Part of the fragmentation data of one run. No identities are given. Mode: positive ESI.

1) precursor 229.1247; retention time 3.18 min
<pre>
67.020 = 4
81.038 = 6
91.024 = 6
99.990 = 7
105.041 = 7
107.054 = 5
117.044 = 5
121.039 = 7
124.991 = 6
127.006 = 20
140.025 = 23
154.100 = 9
167.039 = 100
168.042 = 9
185.050 = 38
186.055 = 10
227.136 = 6
229.123 = 10
</pre>

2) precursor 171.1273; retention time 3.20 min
<pre>
72.011 = 100
72.049 = 3
73.012 = 4
80.969 = 4
82.035 = 4
83.054 = 33
89.040 = 20
111.017 = 4
115.025 = 4
121.992 = 4
128.037 = 3
149.989 = 3
153.050 = 3
171.128 = 26
</pre>

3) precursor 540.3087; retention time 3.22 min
<pre>
86.066 = 6
127.006 = 28
145.018 = 6
169.112 = 11
185.077 = 100
186.084 = 28
197.109 = 14
230.078 = 10
296.184 = 9
419.232 = 12
420.231 = 6
435.226 = 10
437.241 = 9
494.300 = 8
496.316 = 96
497.320 = 28
498.319 = 12
538.317 = 5
</pre>

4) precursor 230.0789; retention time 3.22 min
<pre>
68.015 = 11
83.029 = 16
85.977 = 8
95.029 = 7
99.990 = 12
110.044 = 28
111.027 = 7
124.995 = 14
127.006 = 100
136.059 = 10
137.999 = 6
142.052 = 7
143.005 = 9
156.054 = 9
168.040 = 9
171.131 = 6
186.084 = 7
187.095 = 7
</pre>

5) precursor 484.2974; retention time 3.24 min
<pre>
95.029 = 3
110.043 = 18
112.058 = 2
156.054 = 19
157.058 = 2
249.134 = 3
336.183 = 2
382.187 = 2
418.264 = 3
420.277 = 2
421.266 = 3
436.275 = 42
437.275 = 12
438.289 = 18
439.293 = 5
466.286 = 4
482.281 = 100
484.297 = 56
</pre>

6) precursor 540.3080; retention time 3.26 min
<pre>
125.999 = 4
127.006 = 31
128.009 = 2
145.019 = 9
184.069 = 3
185.078 = 100
186.084 = 25
187.075 = 4
230.078 = 3
401.219 = 3
419.229 = 8
420.233 = 3
435.227 = 2
437.239 = 3
496.317 = 97
497.319 = 30
498.319 = 8
540.310 = 2
</pre>

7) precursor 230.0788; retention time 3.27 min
<pre>
67.009 = 5
69.022 = 5
83.028 = 7
84.050 = 8
91.023 = 7
93.014 = 8
99.991 = 12
105.040 = 6
109.074 = 5
110.042 = 21
111.029 = 5
127.006 = 100
129.046 = 5
143.002 = 10
152.989 = 6
156.052 = 8
174.058 = 6
212.087 = 8
</pre>

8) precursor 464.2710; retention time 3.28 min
<pre>
83.028 = 2
95.030 = 4
110.043 = 41
111.047 = 3
112.059 = 3
119.059 = 2
156.054 = 25
157.059 = 3
165.068 = 2
382.075 = 3
400.251 = 3
403.253 = 2
418.264 = 60
419.266 = 16
420.277 = 10
421.280 = 3
446.260 = 2
464.270 = 100
</pre>

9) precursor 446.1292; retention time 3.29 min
<pre>
159.067 = 2
170.038 = 4
263.126 = 3
298.087 = 2
326.083 = 8
327.076 = 2
336.068 = 3
337.075 = 1
354.078 = 23
355.081 = 6
356.083 = 1
382.074 = 100
383.077 = 29
384.081 = 4
400.086 = 4
401.088 = 1
414.101 = 8
415.104 = 2
</pre>

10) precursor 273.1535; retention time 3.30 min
<pre>
81.037 = 6
95.055 = 4
99.992 = 5
105.041 = 7
109.072 = 5
119.059 = 4
124.991 = 6
127.006 = 100
128.008 = 8
129.002 = 5
143.003 = 5
145.051 = 6
185.077 = 6
186.086 = 41
187.088 = 7
230.079 = 16
249.127 = 4
273.153 = 6
</pre>

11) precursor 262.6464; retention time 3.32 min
<pre>
81.038 = 8
91.023 = 7
93.038 = 6
99.991 = 6
107.058 = 7
109.073 = 16
124.990 = 18
127.006 = 100
128.010 = 6
145.051 = 12
145.078 = 5
171.000 = 6
185.077 = 11
186.085 = 45
187.088 = 5
191.045 = 6
230.078 = 17
249.125 = 16
</pre>

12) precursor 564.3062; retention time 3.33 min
<pre>
148.992 = 5
164.987 = 12
184.052 = 5
207.062 = 6
317.197 = 5
333.194 = 14
335.208 = 18
459.223 = 21
460.227 = 7
461.239 = 35
462.242 = 9
475.218 = 56
476.221 = 14
477.234 = 100
478.239 = 26
479.233 = 10
562.293 = 10
564.303 = 18
</pre>

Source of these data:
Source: Arrhenia epichysium
Acquired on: impact HD
Sample: extract: methanol; setting: wild collected, mushroom festival, rural; material: mushroom fruiting body tissue
Data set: Mount Pisgah Mushrooms 2019 Samples
Repository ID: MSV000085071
